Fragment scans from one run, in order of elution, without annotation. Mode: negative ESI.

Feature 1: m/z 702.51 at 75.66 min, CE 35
strong [above 15% of base peak]: m/z 685.47, 452.22, 268.24, 267.15, 255.23
weak [below 15%]: m/z 687.49, 684.46, 683.46, 448.26, 447.26

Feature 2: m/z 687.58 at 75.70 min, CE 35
strong [above 15% of base peak]: m/z 642.58, 641.50

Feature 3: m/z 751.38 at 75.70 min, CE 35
strong [above 15% of base peak]: m/z 706.29, 705.51, 704.65, 703.45, 664.03, 662.89, 621.93, 620.88, 578.85
weak [below 15%]: m/z 467.02

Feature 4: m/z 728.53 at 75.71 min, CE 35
strong [above 15% of base peak]: m/z 478.22, 281.16, 268.19, 267.17
weak [below 15%]: m/z 709.99, 668.15, 659.30, 464.21, 295.25, 282.21

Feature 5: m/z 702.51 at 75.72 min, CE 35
strong [above 15% of base peak]: m/z 686.50, 685.41, 684.48, 683.41, 625.52, 268.20, 267.21, 255.31
weak [below 15%]: m/z 452.17, 447.31

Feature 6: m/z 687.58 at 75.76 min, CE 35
strong [above 15% of base peak]: m/z 642.59, 641.50

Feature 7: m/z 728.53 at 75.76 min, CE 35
strong [above 15% of base peak]: m/z 478.16, 281.30, 267.13
weak [below 15%]: m/z 709.90, 659.25, 463.93, 460.17, 295.37, 282.26, 268.26

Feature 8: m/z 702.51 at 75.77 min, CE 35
strong [above 15% of base peak]: m/z 685.49, 683.52, 267.14, 255.22
weak [below 15%]: m/z 686.61, 684.50, 452.24, 447.30, 268.18, 256.22

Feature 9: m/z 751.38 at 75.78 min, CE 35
strong [above 15% of base peak]: m/z 706.36, 705.49, 704.63, 703.39, 662.96, 620.81
weak [below 15%]: m/z 707.51, 663.84, 622.08, 578.92

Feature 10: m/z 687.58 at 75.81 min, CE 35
strong [above 15% of base peak]: m/z 642.66, 641.56

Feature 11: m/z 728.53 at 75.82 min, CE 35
strong [above 15% of base peak]: m/z 478.24, 281.14, 267.17
weak [below 15%]: m/z 709.98, 659.30, 464.45, 295.33, 282.21, 268.21, 253.35

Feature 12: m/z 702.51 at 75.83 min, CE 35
strong [above 15% of base peak]: m/z 685.45, 684.45, 683.49, 625.51, 452.19, 268.19, 267.19, 255.30
weak [below 15%]: m/z 686.53, 447.30

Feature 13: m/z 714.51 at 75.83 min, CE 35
strong [above 15% of base peak]: m/z 279.28, 255.27
weak [below 15%]: m/z 699.55, 669.57, 668.29, 667.25, 461.39, 459.28, 452.25, 280.17

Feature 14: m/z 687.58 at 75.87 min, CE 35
strong [above 15% of base peak]: m/z 642.61, 641.53

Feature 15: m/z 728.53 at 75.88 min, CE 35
strong [above 15% of base peak]: m/z 478.19, 281.16, 267.18
weak [below 15%]: m/z 709.94, 660.40, 659.29, 479.33, 464.22, 282.21, 268.28

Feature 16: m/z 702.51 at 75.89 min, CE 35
strong [above 15% of base peak]: m/z 685.49, 684.43, 683.62, 625.58, 452.25, 447.25, 268.32, 267.21, 255.28
weak [below 15%]: m/z 686.42

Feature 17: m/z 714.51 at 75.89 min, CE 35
strong [above 15% of base peak]: m/z 280.18, 279.19, 255.13
weak [below 15%]: m/z 699.67, 669.40, 461.37, 453.10, 452.19, 277.22, 267.07

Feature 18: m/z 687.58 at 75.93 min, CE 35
strong [above 15% of base peak]: m/z 642.56, 641.57

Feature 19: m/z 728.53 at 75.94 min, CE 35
strong [above 15% of base peak]: m/z 478.26, 281.21, 267.13
weak [below 15%]: m/z 710.04, 659.29, 479.32, 464.23, 282.23, 268.17, 253.25

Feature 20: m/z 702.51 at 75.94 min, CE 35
strong [above 15% of base peak]: m/z 685.53, 684.51, 683.50, 452.19, 267.19, 255.15
weak [below 15%]: m/z 687.49, 686.53, 625.51, 268.29

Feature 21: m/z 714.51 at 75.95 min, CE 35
strong [above 15% of base peak]: m/z 279.11, 255.22
weak [below 15%]: m/z 699.49, 669.73, 668.46, 667.37, 452.27, 280.31, 277.12, 256.18

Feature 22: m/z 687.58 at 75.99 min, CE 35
strong [above 15% of base peak]: m/z 642.57, 641.54

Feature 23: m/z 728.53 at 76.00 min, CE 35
strong [above 15% of base peak]: m/z 478.26, 281.13, 267.12
weak [below 15%]: m/z 710.01, 659.11, 479.36, 295.25, 282.19, 268.23, 253.04

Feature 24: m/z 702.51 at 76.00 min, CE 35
strong [above 15% of base peak]: m/z 685.49, 683.39, 268.27, 267.19, 255.23
weak [below 15%]: m/z 686.54, 684.58, 452.14, 448.27, 447.23

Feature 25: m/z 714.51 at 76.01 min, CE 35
strong [above 15% of base peak]: m/z 452.33, 279.19, 255.24
weak [below 15%]: m/z 699.32, 669.71, 667.25, 478.41, 280.30, 278.15, 277.10

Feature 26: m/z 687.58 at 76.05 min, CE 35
strong [above 15% of base peak]: m/z 642.55, 641.56

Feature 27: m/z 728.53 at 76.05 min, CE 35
strong [above 15% of base peak]: m/z 281.28, 267.17
weak [below 15%]: m/z 709.92, 659.18, 479.26, 478.22, 295.22, 282.26, 268.30, 253.29

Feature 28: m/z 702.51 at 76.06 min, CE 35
strong [above 15% of base peak]: m/z 685.54, 684.49, 625.45, 267.17, 255.11
weak [below 15%]: m/z 686.53, 683.49, 452.28, 447.24, 268.26

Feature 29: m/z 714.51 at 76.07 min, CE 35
strong [above 15% of base peak]: m/z 452.33, 280.30, 279.18, 255.28
weak [below 15%]: m/z 699.72, 691.16, 667.11, 461.44, 277.27, 256.24

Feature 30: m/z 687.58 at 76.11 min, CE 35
strong [above 15% of base peak]: m/z 642.47, 641.51

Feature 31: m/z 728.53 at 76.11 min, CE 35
strong [above 15% of base peak]: m/z 710.17, 478.20, 281.17, 267.08
weak [below 15%]: m/z 668.04, 479.27, 464.26, 295.29, 282.24, 268.20

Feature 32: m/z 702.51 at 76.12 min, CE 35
strong [above 15% of base peak]: m/z 685.62, 684.67, 683.45, 452.22, 268.35, 267.19, 255.23
weak [below 15%]: m/z 686.66, 448.19, 447.26

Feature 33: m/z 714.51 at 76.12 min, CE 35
strong [above 15% of base peak]: m/z 279.27, 255.26
weak [below 15%]: m/z 699.41, 669.52, 668.28, 461.16, 453.36, 452.31, 280.32, 277.17

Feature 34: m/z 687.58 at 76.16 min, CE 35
strong [above 15% of base peak]: m/z 642.60, 641.53

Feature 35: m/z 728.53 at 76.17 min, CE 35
strong [above 15% of base peak]: m/z 478.13, 281.25, 268.28, 267.26
weak [below 15%]: m/z 710.07, 668.23, 659.34, 523.39, 295.39, 282.23

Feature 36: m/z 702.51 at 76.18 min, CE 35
strong [above 15% of base peak]: m/z 702.62, 686.50, 685.46, 684.47, 683.41, 452.19, 447.33, 268.28, 267.24, 255.29

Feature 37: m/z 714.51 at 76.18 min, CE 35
strong [above 15% of base peak]: m/z 280.15, 279.15, 255.18
weak [below 15%]: m/z 699.46, 666.93, 461.28, 453.24, 452.62, 451.99, 277.11

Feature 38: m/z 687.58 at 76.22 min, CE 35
strong [above 15% of base peak]: m/z 642.48, 641.46

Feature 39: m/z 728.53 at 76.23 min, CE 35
strong [above 15% of base peak]: m/z 478.36, 281.17, 268.24, 267.19
weak [below 15%]: m/z 710.05, 668.05, 479.35, 464.38, 295.24, 282.28

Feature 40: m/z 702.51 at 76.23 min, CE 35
strong [above 15% of base peak]: m/z 686.56, 685.52, 684.45, 683.43, 625.47, 452.26, 447.17, 267.18, 255.29
weak [below 15%]: m/z 268.13

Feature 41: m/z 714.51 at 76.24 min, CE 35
strong [above 15% of base peak]: m/z 452.22, 280.28, 279.31, 255.25
weak [below 15%]: m/z 699.50, 670.62, 669.49, 667.40, 278.64, 277.27

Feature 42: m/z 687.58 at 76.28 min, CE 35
strong [above 15% of base peak]: m/z 642.53, 641.54

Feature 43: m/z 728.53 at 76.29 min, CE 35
strong [above 15% of base peak]: m/z 478.24, 281.29, 267.08
weak [below 15%]: m/z 709.97, 668.09, 464.40, 295.22, 282.26, 268.29, 253.02

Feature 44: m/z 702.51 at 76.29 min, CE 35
strong [above 15% of base peak]: m/z 685.44, 684.51, 683.59, 452.22, 267.27, 255.33
weak [below 15%]: m/z 687.40, 625.63, 447.23, 268.30

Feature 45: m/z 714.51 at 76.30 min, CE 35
strong [above 15% of base peak]: m/z 452.16, 279.19, 255.16
weak [below 15%]: m/z 699.54, 669.63, 668.36, 667.28, 280.23, 277.22, 256.10

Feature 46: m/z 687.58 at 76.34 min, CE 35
strong [above 15% of base peak]: m/z 642.64, 641.52

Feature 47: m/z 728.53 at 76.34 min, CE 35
strong [above 15% of base peak]: m/z 478.19, 281.25, 267.22
weak [below 15%]: m/z 710.22, 668.21, 659.55, 479.13, 295.31, 282.27, 268.33

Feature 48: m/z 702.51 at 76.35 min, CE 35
strong [above 15% of base peak]: m/z 702.53, 685.50, 684.48, 683.38, 452.20, 447.22, 268.15, 267.17, 255.30
weak [below 15%]: m/z 625.54

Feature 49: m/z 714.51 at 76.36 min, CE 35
strong [above 15% of base peak]: m/z 452.29, 280.34, 279.23, 278.61, 255.22
weak [below 15%]: m/z 699.49, 669.27, 667.52, 666.72, 461.18

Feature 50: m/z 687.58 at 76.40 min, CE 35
strong [above 15% of base peak]: m/z 642.53, 641.51

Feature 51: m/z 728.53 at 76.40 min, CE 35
strong [above 15% of base peak]: m/z 281.21, 268.25, 267.15
weak [below 15%]: m/z 709.90, 668.31, 659.27, 478.23, 295.33, 282.34, 253.21

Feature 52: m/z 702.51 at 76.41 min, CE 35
strong [above 15% of base peak]: m/z 685.46, 684.46, 683.41, 267.22, 255.29
weak [below 15%]: m/z 687.49, 686.47, 625.56, 452.19, 268.28

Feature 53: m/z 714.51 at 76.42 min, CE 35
strong [above 15% of base peak]: m/z 452.24, 280.28, 279.14, 277.21, 255.27
weak [below 15%]: m/z 699.58, 669.36, 668.35, 666.99, 461.25

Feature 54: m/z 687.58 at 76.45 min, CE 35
strong [above 15% of base peak]: m/z 642.54, 641.51

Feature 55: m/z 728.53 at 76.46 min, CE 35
strong [above 15% of base peak]: m/z 478.21, 281.16, 267.15
weak [below 15%]: m/z 710.19, 709.44, 660.33, 659.20, 295.30, 282.35, 268.33

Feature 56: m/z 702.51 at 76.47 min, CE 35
strong [above 15% of base peak]: m/z 686.64, 685.54, 684.57, 683.54, 625.41, 452.17, 447.24, 267.20, 255.24
weak [below 15%]: m/z 268.32

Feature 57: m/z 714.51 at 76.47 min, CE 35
strong [above 15% of base peak]: m/z 279.22, 255.13
weak [below 15%]: m/z 669.69, 667.47, 666.83, 452.16, 280.32, 278.57, 277.28, 267.23

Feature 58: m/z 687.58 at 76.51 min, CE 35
strong [above 15% of base peak]: m/z 642.61, 641.45

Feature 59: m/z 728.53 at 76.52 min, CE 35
strong [above 15% of base peak]: m/z 478.26, 281.18, 268.17, 267.10
weak [below 15%]: m/z 713.41, 709.80, 579.20, 464.17, 282.36, 253.14

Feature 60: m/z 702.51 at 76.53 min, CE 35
strong [above 15% of base peak]: m/z 685.51, 683.51, 625.51, 451.97, 447.22, 268.29, 267.13, 255.15
weak [below 15%]: m/z 686.51, 684.58

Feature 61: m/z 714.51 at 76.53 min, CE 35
strong [above 15% of base peak]: m/z 667.15, 280.26, 279.14, 255.29
weak [below 15%]: m/z 699.42, 669.60, 668.14, 452.20, 277.22, 256.08

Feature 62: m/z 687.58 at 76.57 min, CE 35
strong [above 15% of base peak]: m/z 642.52, 641.52

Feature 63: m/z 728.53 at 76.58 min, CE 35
strong [above 15% of base peak]: m/z 281.31, 267.18
weak [below 15%]: m/z 709.77, 682.76, 668.25, 478.24, 464.25, 295.31, 282.16, 268.17

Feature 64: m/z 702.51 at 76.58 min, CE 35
strong [above 15% of base peak]: m/z 685.49, 684.55, 683.54, 625.54, 447.15, 268.26, 267.12, 255.21
weak [below 15%]: m/z 702.59, 686.54

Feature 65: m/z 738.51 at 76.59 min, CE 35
strong [above 15% of base peak]: m/z 476.26, 279.17
weak [below 15%]: m/z 692.70, 670.11, 485.22, 280.28, 277.39

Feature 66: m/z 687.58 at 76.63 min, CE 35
strong [above 15% of base peak]: m/z 642.56, 641.51

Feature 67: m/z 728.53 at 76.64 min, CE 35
strong [above 15% of base peak]: m/z 709.96, 478.24, 281.22, 268.29, 267.19
weak [below 15%]: m/z 668.09, 659.23, 464.24, 295.11, 282.33

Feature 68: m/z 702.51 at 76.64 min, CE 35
strong [above 15% of base peak]: m/z 700.79, 686.43, 685.43, 684.45, 683.54, 452.21, 447.22, 267.20, 255.30
weak [below 15%]: m/z 625.58

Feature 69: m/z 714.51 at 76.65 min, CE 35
strong [above 15% of base peak]: m/z 699.58, 452.28, 280.20, 279.27, 255.24
weak [below 15%]: m/z 668.25, 666.96, 461.27, 278.59, 276.99

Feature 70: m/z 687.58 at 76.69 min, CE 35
strong [above 15% of base peak]: m/z 642.52, 641.51

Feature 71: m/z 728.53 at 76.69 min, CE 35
strong [above 15% of base peak]: m/z 478.20, 281.23, 267.13
weak [below 15%]: m/z 710.20, 659.18, 464.30, 295.21, 282.31, 268.19, 253.18

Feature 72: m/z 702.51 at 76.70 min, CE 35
strong [above 15% of base peak]: m/z 686.51, 685.45, 684.42, 683.44, 452.16, 447.17, 267.17, 255.16
weak [below 15%]: m/z 687.42, 451.24

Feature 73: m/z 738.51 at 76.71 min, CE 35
strong [above 15% of base peak]: m/z 280.21, 279.20
weak [below 15%]: m/z 477.18, 476.16, 277.22

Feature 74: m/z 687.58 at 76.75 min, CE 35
strong [above 15% of base peak]: m/z 642.49, 641.48

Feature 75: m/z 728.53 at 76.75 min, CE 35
strong [above 15% of base peak]: m/z 710.05, 281.28, 268.37, 267.17
weak [below 15%]: m/z 681.26, 479.18, 478.22, 295.40, 282.31, 253.24

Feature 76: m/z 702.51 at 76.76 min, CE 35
strong [above 15% of base peak]: m/z 685.51, 684.59, 683.49, 625.41, 452.19, 447.27, 267.16, 255.19
weak [below 15%]: m/z 687.48, 268.29

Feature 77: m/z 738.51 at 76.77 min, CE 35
strong [above 15% of base peak]: m/z 279.17
weak [below 15%]: m/z 476.92, 476.14, 457.72, 280.30

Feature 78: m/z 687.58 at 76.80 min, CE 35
strong [above 15% of base peak]: m/z 642.62, 641.48

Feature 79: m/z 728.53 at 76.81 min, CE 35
strong [above 15% of base peak]: m/z 478.23, 281.21, 268.29, 267.16
weak [below 15%]: m/z 709.88, 668.15, 659.30, 464.39, 295.45, 282.24

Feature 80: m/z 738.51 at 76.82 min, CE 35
strong [above 15% of base peak]: m/z 476.21, 279.31
weak [below 15%]: m/z 669.24, 477.19, 280.29, 278.58, 277.17

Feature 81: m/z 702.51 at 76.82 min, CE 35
strong [above 15% of base peak]: m/z 686.46, 685.51, 684.58, 683.52, 625.57, 267.23, 255.23
weak [below 15%]: m/z 702.50, 448.29, 447.22

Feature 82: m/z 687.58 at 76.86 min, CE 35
strong [above 15% of base peak]: m/z 642.52, 641.52

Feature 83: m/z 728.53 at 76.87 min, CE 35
strong [above 15% of base peak]: m/z 709.98, 478.24, 281.19, 267.22
weak [below 15%]: m/z 711.54, 709.36, 668.14, 295.22, 282.30, 268.29

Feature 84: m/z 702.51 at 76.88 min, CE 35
strong [above 15% of base peak]: m/z 686.58, 685.42, 684.47, 683.50, 625.52, 452.24, 447.23, 268.26, 267.17, 255.25

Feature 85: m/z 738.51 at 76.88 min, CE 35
strong [above 15% of base peak]: m/z 279.24
weak [below 15%]: m/z 670.38, 669.27, 476.15, 458.05, 280.25, 277.15

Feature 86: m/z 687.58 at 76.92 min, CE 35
strong [above 15% of base peak]: m/z 642.56, 641.56

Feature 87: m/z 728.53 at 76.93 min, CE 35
strong [above 15% of base peak]: m/z 709.81, 478.19, 281.15, 267.15
weak [below 15%]: m/z 711.43, 668.23, 659.32, 282.20, 268.21, 253.28

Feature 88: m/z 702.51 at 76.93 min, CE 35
strong [above 15% of base peak]: m/z 700.70, 686.44, 685.41, 684.44, 683.45, 625.52, 447.20, 267.16, 255.25
weak [below 15%]: m/z 452.35

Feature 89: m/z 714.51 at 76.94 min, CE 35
strong [above 15% of base peak]: m/z 699.51, 279.17, 255.14
weak [below 15%]: m/z 550.46, 532.40, 461.28, 452.28, 280.31, 277.23, 256.11

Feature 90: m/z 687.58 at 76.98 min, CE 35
strong [above 15% of base peak]: m/z 642.50, 641.47

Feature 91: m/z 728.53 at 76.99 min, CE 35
strong [above 15% of base peak]: m/z 478.21, 281.23, 267.28
weak [below 15%]: m/z 710.02, 681.83, 668.12, 659.26, 579.72, 268.17, 253.26

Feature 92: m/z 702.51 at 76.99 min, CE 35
strong [above 15% of base peak]: m/z 686.49, 685.51, 684.60, 683.46, 626.57, 625.52, 447.17, 268.29, 267.20, 255.21

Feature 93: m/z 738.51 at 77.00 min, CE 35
strong [above 15% of base peak]: m/z 476.25, 280.26, 279.16
weak [below 15%]: m/z 718.86, 477.22, 458.24, 278.13

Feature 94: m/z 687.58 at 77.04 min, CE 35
strong [above 15% of base peak]: m/z 642.55, 641.54

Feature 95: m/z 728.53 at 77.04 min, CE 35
strong [above 15% of base peak]: m/z 709.88, 281.23, 268.22, 267.19
weak [below 15%]: m/z 668.01, 479.24, 478.20, 295.28, 282.29, 253.15

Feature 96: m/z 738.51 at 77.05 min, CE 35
strong [above 15% of base peak]: m/z 476.33, 280.34, 279.16
weak [below 15%]: m/z 691.16, 477.23

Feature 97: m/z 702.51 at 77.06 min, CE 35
strong [above 15% of base peak]: m/z 702.41, 686.52, 685.49, 684.46, 683.51, 625.53, 452.25, 447.24, 267.14, 255.13

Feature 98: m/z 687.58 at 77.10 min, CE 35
strong [above 15% of base peak]: m/z 642.56, 641.52

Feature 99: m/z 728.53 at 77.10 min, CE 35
strong [above 15% of base peak]: m/z 478.31, 281.14, 267.24
weak [below 15%]: m/z 710.04, 668.20, 659.18, 295.07, 282.19, 268.23, 253.20

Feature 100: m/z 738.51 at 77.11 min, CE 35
strong [above 15% of base peak]: m/z 476.20, 279.18
weak [below 15%]: m/z 669.10, 280.35

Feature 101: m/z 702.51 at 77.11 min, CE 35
strong [above 15% of base peak]: m/z 686.58, 685.51, 684.61, 683.51, 625.62, 447.34, 267.21, 255.25
weak [below 15%]: m/z 452.22, 268.25

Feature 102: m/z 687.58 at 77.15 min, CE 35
strong [above 15% of base peak]: m/z 642.48, 641.48

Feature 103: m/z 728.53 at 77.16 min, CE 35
strong [above 15% of base peak]: m/z 710.16, 281.17, 268.20, 267.13
weak [below 15%]: m/z 709.22, 668.35, 660.68, 659.32, 479.11, 478.20

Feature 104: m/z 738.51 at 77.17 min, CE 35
strong [above 15% of base peak]: m/z 280.24, 279.20
weak [below 15%]: m/z 728.48, 692.80, 692.06, 691.03, 673.30, 669.14, 476.27, 277.07

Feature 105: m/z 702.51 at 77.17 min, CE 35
strong [above 15% of base peak]: m/z 700.77, 687.46, 686.48, 685.48, 684.56, 683.50, 625.45, 267.17, 255.31
weak [below 15%]: m/z 447.27

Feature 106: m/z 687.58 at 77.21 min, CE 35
strong [above 15% of base peak]: m/z 642.53, 641.55

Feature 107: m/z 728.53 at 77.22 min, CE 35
strong [above 15% of base peak]: m/z 281.23, 267.17
weak [below 15%]: m/z 710.10, 709.45, 668.03, 478.27, 464.31, 295.15, 282.15, 268.21

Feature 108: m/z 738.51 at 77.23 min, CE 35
strong [above 15% of base peak]: m/z 691.11, 476.23, 279.28
weak [below 15%]: m/z 692.12, 673.69, 607.99, 607.19, 477.16, 280.21, 277.20

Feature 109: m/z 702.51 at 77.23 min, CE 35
strong [above 15% of base peak]: m/z 702.46, 686.59, 685.46, 684.37, 683.46, 625.48, 448.37, 447.31, 267.14, 255.23

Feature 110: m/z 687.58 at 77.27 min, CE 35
strong [above 15% of base peak]: m/z 642.55, 641.54

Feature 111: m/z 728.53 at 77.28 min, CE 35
strong [above 15% of base peak]: m/z 709.92, 281.32, 268.29, 267.22
weak [below 15%]: m/z 681.62, 492.12, 478.28, 295.30, 282.36, 253.32

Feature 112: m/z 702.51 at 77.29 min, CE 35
strong [above 15% of base peak]: m/z 686.55, 685.44, 684.58, 683.44, 625.52, 452.39, 448.24, 447.13, 267.14, 255.21

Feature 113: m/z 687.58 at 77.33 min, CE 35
strong [above 15% of base peak]: m/z 642.49, 641.52

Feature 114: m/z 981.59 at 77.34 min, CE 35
strong [above 15% of base peak]: m/z 935.11
weak [below 15%]: m/z 934.50, 675.06, 657.05

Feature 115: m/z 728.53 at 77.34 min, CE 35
strong [above 15% of base peak]: m/z 478.22, 281.33, 267.20
weak [below 15%]: m/z 713.37, 710.12, 709.26, 668.17, 295.33, 282.36, 268.25

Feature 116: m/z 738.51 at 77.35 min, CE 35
strong [above 15% of base peak]: m/z 691.98, 690.98, 279.27
weak [below 15%]: m/z 693.00, 608.15, 606.97, 509.71, 508.93, 476.22, 280.25

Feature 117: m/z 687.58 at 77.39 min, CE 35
strong [above 15% of base peak]: m/z 642.61, 641.55

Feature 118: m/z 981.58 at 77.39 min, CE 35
strong [above 15% of base peak]: m/z 935.04
weak [below 15%]: m/z 657.07

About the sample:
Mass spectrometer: Thermo Scientific LTQ FT
